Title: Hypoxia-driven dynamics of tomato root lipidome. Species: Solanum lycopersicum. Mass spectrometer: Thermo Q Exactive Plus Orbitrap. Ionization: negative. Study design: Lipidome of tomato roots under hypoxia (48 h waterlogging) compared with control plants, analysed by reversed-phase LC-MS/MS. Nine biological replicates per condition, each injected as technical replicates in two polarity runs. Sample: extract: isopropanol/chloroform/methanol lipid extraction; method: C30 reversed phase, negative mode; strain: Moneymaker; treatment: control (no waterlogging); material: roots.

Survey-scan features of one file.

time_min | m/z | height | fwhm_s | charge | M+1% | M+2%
15.95 | 589.4839 | 6.1e4 | 13 | - | - | -
15.96 | 112.9447 | 1.3e5 | 7 | - | - | -
15.97 | 826.5609 | 1.3e5 | 11 | - | - | -
15.99 | 113.9875 | 4.6e5 | 2 | - | - | -
15.99 | 142.9278 | 4.6e5 | 17 | - | - | -
15.99 | 100.9245 | 2.5e5 | 5 | - | - | -
15.99 | 115.9592 | 6.9e4 | 14 | - | - | -
15.99 | 827.5603 | 6.5e4 | 9 | - | - | -
16.01 | 113.0235 | 1.8e5 | 5 | - | - | -
16.02 | 117.9177 | 2.4e5 | 5 | - | - | -
16.03 | 856.6075 | 1.6e5 | 12 | 1 | 54 | -
16.03 | 206.8827 | 5.9e4 | 66 | - | - | -
16.04 | 100.9245 | 2.5e5 | 2 | - | - | -
16.06 | 160.8916 | 7.7e4 | 24 | - | - | -
16.06 | 832.6076 | 2.1e5 | 11 | 1 | 52 | 16
16.06 | 144.9281 | 5.9e4 | 17 | - | - | -
16.06 | 794.5709 | 5.8e4 | 11 | 1 | 61 | -
16.08 | 142.9278 | 4.6e5 | 5 | - | - | -
16.08 | 158.9897 | 1.1e5 | 14 | - | - | -
16.08 | 801.5738 | 5.7e4 | 12 | 1 | 57 | -
16.16 | 115.9149 | 6.1e4 | 9 | - | - | -
16.16 | 144.9162 | 5.9e4 | 28 | - | - | -
16.18 | 133.9223 | 4.1e5 | 16 | - | - | -
16.18 | 100.9245 | 3.1e5 | 8 | - | - | -
16.18 | 101.9323 | 3.0e5 | 85 | - | - | -
16.18 | 117.9177 | 2.9e5 | 12 | - | - | -
16.18 | 112.9802 | 1.6e5 | 16 | - | - | -
16.19 | 816.5674 | 1.1e5 | 12 | 1 | 28 | -
16.21 | 114.9327 | 2.8e5 | 21 | - | - | -
16.21 | 115.8795 | 5.9e4 | 15 | - | - | -
16.22 | 112.9802 | 1.6e5 | 7 | - | - | -
16.22 | 160.8916 | 6.0e4 | 11 | - | - | -
16.23 | 113.0235 | 2.0e5 | 3 | - | - | -
16.23 | 158.9677 | 6.1e4 | 30 | - | - | -
16.25 | 112.9458 | 1.6e5 | 14 | - | - | -
16.26 | 115.9150 | 6.3e4 | 11 | - | - | -
16.27 | 827.5914 | 7.5e4 | 12 | 1 | 61 | -
16.27 | 112.9895 | 6.7e4 | 29 | - | - | -
16.27 | 102.9305 | 7.1e4 | 25 | - | - | -
16.27 | 144.9280 | 6.5e4 | 11 | - | - | -
16.28 | 112.9804 | 1.5e5 | 7 | - | - | -
16.29 | 158.9897 | 1.0e5 | 14 | - | - | -
16.29 | 101.9227 | 1.0e5 | 34 | - | - | -
16.31 | 100.9245 | 3.5e5 | 7 | - | - | -
16.31 | 117.9177 | 3.2e5 | 3 | - | - | -
16.31 | 113.0230 | 1.9e5 | 11 | - | - | -
16.31 | 145.9255 | 1.4e5 | 74 | - | - | -
16.31 | 118.9351 | 1.1e5 | 233 | - | - | -
16.31 | 117.9237 | 1.0e5 | 76 | - | - | -
16.31 | 115.9597 | 7.1e4 | 12 | - | - | -
16.31 | 144.9782 | 6.4e4 | 15 | - | - | -
16.31 | 201.8584 | 5.8e4 | 44 | - | - | -
16.31 | 158.9812 | 5.7e4 | 9 | - | - | -
16.32 | 112.9461 | 1.6e5 | 7 | - | - | -
16.32 | 259.9006 | 1.3e5 | 40 | - | - | -
16.32 | 190.8875 | 9.4e4 | 75 | - | - | -
16.33 | 115.9236 | 7.7e4 | 73 | - | - | -
16.33 | 160.8915 | 6.0e4 | 4 | - | - | -
16.34 | 149.9357 | 4.1e5 | 287 | - | - | -
16.36 | 117.9177 | 3.2e5 | 5 | - | - | -
16.36 | 303.8985 | 3.0e5 | 62 | 1 | 26 | 7
16.36 | 112.9803 | 1.5e5 | 11 | - | - | -
16.36 | 135.8936 | 5.7e4 | 35 | - | - | -
16.37 | 133.9223 | 4.1e5 | 9 | - | - | -
16.37 | 114.9327 | 3.2e5 | 25 | - | - | -
16.37 | 101.9400 | 1.6e5 | 86 | - | - | -
16.37 | 119.9230 | 9.5e4 | 64 | - | - | -
16.37 | 128.9273 | 6.3e4 | 39 | - | - | -
16.37 | 158.9681 | 5.7e4 | 20 | - | - | -
16.38 | 100.9245 | 3.3e5 | 6 | - | - | -
16.38 | 228.9054 | 8.9e4 | 48 | - | - | -
16.38 | 144.9161 | 5.9e4 | 14 | - | - | -
16.39 | 115.9151 | 7.2e4 | 11 | - | - | -
16.41 | 147.9200 | 1.0e5 | 220 | - | - | -
16.41 | 100.9447 | 6.9e4 | 32 | - | - | -
16.42 | 101.9227 | 9.3e4 | 10 | - | - | -
16.44 | 133.9223 | 4.1e5 | 59 | 1 | 12 | -
16.44 | 336.8557 | 7.6e4 | 49 | - | - | -
16.46 | 160.8916 | 7.7e4 | 27 | - | - | -
16.47 | 130.9277 | 2.2e5 | 42 | - | - | -
16.47 | 131.9144 | 3.1e5 | 221 | - | - | -
16.47 | 112.9450 | 1.5e5 | 9 | - | - | -
16.47 | 112.9804 | 1.5e5 | 13 | - | - | -
16.47 | 162.8924 | 1.1e5 | 68 | - | - | -
16.47 | 188.8871 | 7.2e4 | 64 | - | - | -
16.47 | 179.8915 | 6.9e4 | 28 | - | - | -
16.47 | 115.8785 | 6.8e4 | 16 | - | - | -
16.47 | 144.8652 | 6.2e4 | 17 | - | - | -
16.48 | 100.9245 | 3.4e5 | 5 | - | - | -
16.48 | 756.5551 | 2.0e5 | 12 | 1 | 51 | -
16.49 | 471.3843 | 4.2e5 | 10 | 1 | 31 | 8
16.51 | 101.9227 | 9.8e4 | 58 | - | - | -
16.51 | 144.9281 | 6.4e4 | 6 | - | - | -
16.52 | 113.9875 | 4.7e5 | 7 | - | - | -
16.52 | 199.8504 | 2.0e5 | 62 | 1 | 22 | 10
16.52 | 190.9204 | 1.5e5 | 78 | - | - | -
16.52 | 160.9344 | 9.2e4 | 64 | - | - | -
16.52 | 585.3774 | 6.2e4 | 9 | - | - | -
16.53 | 145.9301 | 4.7e5 | 124 | - | - | -
16.53 | 146.9207 | 2.6e5 | 67 | - | - | -
16.53 | 200.8582 | 2.3e5 | 61 | - | - | -
16.53 | 182.9878 | 1.1e5 | 534 | - | - | -
16.53 | 144.9165 | 6.9e4 | 15 | - | - | -
16.53 | 330.8571 | 5.8e4 | 34 | - | - | -
16.53 | 158.9680 | 5.7e4 | 15 | - | - | -
16.53 | 214.9088 | 5.7e4 | 42 | - | - | -
16.55 | 113.0236 | 1.6e5 | 6 | - | - | -
16.55 | 158.9897 | 9.2e4 | 11 | - | - | -
16.58 | 112.9802 | 1.5e5 | 13 | - | - | -
16.59 | 156.8938 | 7.0e4 | 64 | - | - | -
16.60 | 112.9805 | 1.4e5 | 13 | - | - | -
16.60 | 159.8929 | 7.1e4 | 66 | - | - | -
16.61 | 100.9245 | 3.3e5 | 7 | - | - | -
16.61 | 213.9180 | 7.3e4 | 68 | - | - | -
16.61 | 115.9154 | 6.1e4 | 10 | - | - | -
16.64 | 158.9897 | 8.2e4 | 3 | - | - | -
16.64 | 213.9102 | 1.9e5 | 67 | - | - | -
16.64 | 134.9206 | 1.2e5 | 96 | - | - | -
16.65 | 112.9456 | 1.5e5 | 6 | - | - | -
16.65 | 210.9159 | 1.1e5 | 70 | - | - | -
16.65 | 115.8793 | 7.1e4 | 11 | - | - | -
16.65 | 744.5554 | 6.3e4 | 7 | 1 | 50 | -
16.65 | 144.8662 | 6.1e4 | 11 | - | - | -
16.68 | 144.9162 | 6.4e4 | 17 | - | - | -
16.69 | 144.9283 | 6.2e4 | 14 | - | - | -
16.70 | 114.9327 | 2.9e5 | 12 | - | - | -
16.70 | 117.9177 | 2.7e5 | 10 | - | - | -
16.70 | 257.9085 | 2.3e5 | 65 | - | - | -
16.71 | 113.0229 | 1.9e5 | 7 | - | - | -
16.71 | 827.5899 | 8.7e4 | 11 | - | - | -
16.71 | 146.9223 | 8.2e4 | 2 | - | - | -
16.71 | 163.9209 | 5.8e4 | 56 | - | - | -
16.72 | 100.9245 | 2.9e5 | 10 | - | - | -
16.74 | 144.9174 | 5.7e4 | 5 | - | - | -
16.76 | 142.9278 | 4.8e5 | 20 | - | - | -
16.78 | 112.9803 | 1.5e5 | 8 | - | - | -
16.78 | 131.0337 | 9.3e4 | 630 | - | - | -
16.78 | 832.6077 | 4.4e5 | 13 | 1 | 57 | 16
16.78 | 112.9459 | 1.7e5 | 5 | - | - | -
16.78 | 115.8791 | 5.9e4 | 7 | - | - | -
16.79 | 991.6575 | 6.4e4 | 14 | - | - | -
16.81 | 113.0226 | 1.9e5 | 2 | - | - | -
16.83 | 113.0231 | 1.9e5 | 6 | - | - | -
16.83 | 722.5558 | 6.5e4 | 11 | 1 | 52 | -
16.83 | 115.9597 | 5.8e4 | 30 | - | - | -
16.86 | 158.9897 | 1.1e5 | 39 | - | - | -
16.87 | 112.9803 | 1.7e5 | 11 | - | - | -
16.87 | 756.5550 | 1.0e5 | 12 | - | - | -
16.87 | 112.9450 | 1.7e5 | 5 | - | - | -
16.89 | 117.9177 | 2.3e5 | 6 | - | - | -
16.90 | 158.9810 | 6.0e4 | 16 | - | - | -
16.92 | 113.0219 | 1.1e5 | 4 | - | - | -
16.93 | 135.8936 | 6.7e4 | 16 | - | - | -
16.94 | 248.9603 | 2.6e5 | 12 | 1 | 6 | -
16.94 | 928.6344 | 1.5e5 | 8 | 1 | 49 | 16
16.94 | 937.5338 | 8.7e4 | 8 | 1 | 79 | 44
16.94 | 749.4999 | 8.4e4 | 16 | - | - | -
16.94 | 293.1759 | 6.7e4 | 23 | - | - | -
16.95 | 156.9800 | 4.7e5 | 226 | - | - | -
16.95 | 136.8904 | 1.8e5 | 15 | - | - | -
16.95 | 974.6242 | 1.7e5 | 9 | 1 | 64 | 26
16.95 | 261.9142 | 9.5e4 | 22 | - | - | -
16.96 | 681.5123 | 1.1e5 | 10 | 1 | 41 | -
16.96 | 736.4224 | 6.7e4 | 9 | 1 | 53 | 22
16.98 | 341.8573 | 9.7e4 | 18 | - | - | -
16.98 | 146.9223 | 1.1e5 | 23 | - | - | -
16.99 | 158.9678 | 6.4e4 | 34 | - | - | -
17.02 | 112.9444 | 9.7e4 | 2 | - | - | -
17.02 | 158.9678 | 5.8e4 | 16 | - | - | -
17.02 | 100.9245 | 2.6e5 | 13 | - | - | -
17.04 | 117.9177 | 2.4e5 | 6 | - | - | -
17.04 | 190.9274 | 6.2e4 | 77 | - | - | -
17.07 | 100.9245 | 2.6e5 | 6 | - | - | -
17.07 | 112.9455 | 1.7e5 | 4 | - | - | -
17.09 | 932.6754 | 2.7e5 | 10 | 1 | 56 | 18
17.09 | 714.5070 | 6.3e4 | 9 | - | - | -
17.12 | 128.0340 | 5.9e4 | 150 | - | - | -
17.13 | 113.0236 | 1.9e5 | 5 | - | - | -
17.14 | 113.9249 | 4.7e5 | 37 | - | - | -
17.14 | 114.9327 | 2.8e5 | 40 | - | - | -
17.14 | 112.9458 | 1.8e5 | 5 | - | - | -
17.14 | 112.9802 | 1.6e5 | 13 | - | - | -
17.15 | 115.8789 | 6.4e4 | 11 | - | - | -
17.17 | 113.0226 | 1.8e5 | 5 | - | - | -
17.18 | 112.9802 | 1.5e5 | 6 | - | - | -
17.19 | 117.9177 | 3.0e5 | 8 | - | - | -
17.19 | 101.9323 | 2.7e5 | 23 | - | - | -
17.19 | 144.9282 | 6.9e4 | 9 | - | - | -
17.19 | 304.8986 | 6.2e4 | 14 | - | - | -
17.20 | 870.6229 | 6.9e4 | 8 | 1 | 45 | -
17.20 | 146.9301 | 6.2e4 | 18 | - | - | -
17.20 | 118.9315 | 6.1e4 | 28 | - | - | -
17.20 | 115.9150 | 6.0e4 | 10 | - | - | -
17.22 | 100.9447 | 6.3e4 | 39 | - | - | -
17.24 | 115.8795 | 6.4e4 | 6 | - | - | -
17.25 | 100.9245 | 3.2e5 | 13 | - | - | -
17.26 | 142.9278 | 4.6e5 | 31 | - | - | -
17.27 | 112.9808 | 1.2e5 | 5 | - | - | -
17.27 | 160.9344 | 7.7e4 | 19 | - | - | -
17.27 | 160.8916 | 7.1e4 | 15 | - | - | -
